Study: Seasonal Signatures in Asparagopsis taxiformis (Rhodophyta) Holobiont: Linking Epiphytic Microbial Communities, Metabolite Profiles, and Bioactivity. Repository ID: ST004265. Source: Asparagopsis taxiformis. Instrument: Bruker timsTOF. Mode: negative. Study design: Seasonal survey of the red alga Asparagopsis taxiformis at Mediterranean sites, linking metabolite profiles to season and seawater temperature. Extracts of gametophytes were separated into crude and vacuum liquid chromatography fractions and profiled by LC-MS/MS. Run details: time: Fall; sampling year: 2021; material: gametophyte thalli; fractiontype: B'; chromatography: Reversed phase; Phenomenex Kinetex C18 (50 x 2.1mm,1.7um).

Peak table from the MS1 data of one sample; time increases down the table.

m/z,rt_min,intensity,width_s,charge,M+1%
534.302,8.81,4.4e3,7,-,-
319.228,8.81,4.0e3,6,-,-
372.963,8.83,1.6e4,6,-,-
370.965,8.83,8.5e3,6,-,-
350.306,8.83,8.4e3,7,1,26
374.961,8.83,8.1e3,6,-,-
428.338,8.83,7.2e3,7,-,-
403.358,8.86,1.1e4,6,-,-
457.332,8.86,1.0e4,6,-,-
429.338,8.86,8.8e3,7,-,-
385.347,8.86,7.9e3,6,-,-
233.191,8.86,4.5e3,6,-,-
284.260,8.88,4.1e3,55,-,-
672.293,8.90,4.5e3,20,1,32
255.233,8.93,7.1e6,9,1,17
533.455,8.93,1.9e4,7,-,-
728.944,8.93,1.4e4,10,1,24
295.226,8.93,1.4e4,9,-,-
337.236,8.93,1.0e4,9,-,-
764.920,8.93,9.7e3,15,-,-
561.438,8.93,8.1e3,9,1,43
856.855,8.93,5.1e3,15,-,-
255.673,8.93,4.9e3,7,-,-
774.948,8.93,3.9e3,11,-,-
766.920,8.93,3.8e3,15,-,-
355.056,8.93,3.8e3,24,-,-
585.528,8.96,4.9e4,9,1,42
238.958,8.96,2.0e4,5,-,-
418.951,8.96,1.5e4,5,-,-
420.949,8.96,1.4e4,5,-,-
323.220,8.96,1.0e4,10,1,20
345.072,8.96,9.2e3,7,-,-
313.192,8.96,7.8e3,9,-,-
663.505,8.96,7.8e3,7,1,43
729.624,8.96,5.7e3,9,1,58
658.277,8.96,4.8e3,20,1,32
896.541,8.96,4.3e3,7,-,-
373.202,8.96,4.2e3,9,-,-
467.231,8.99,4.6e3,79,-,-
680.317,9.05,4.8e3,34,-,-
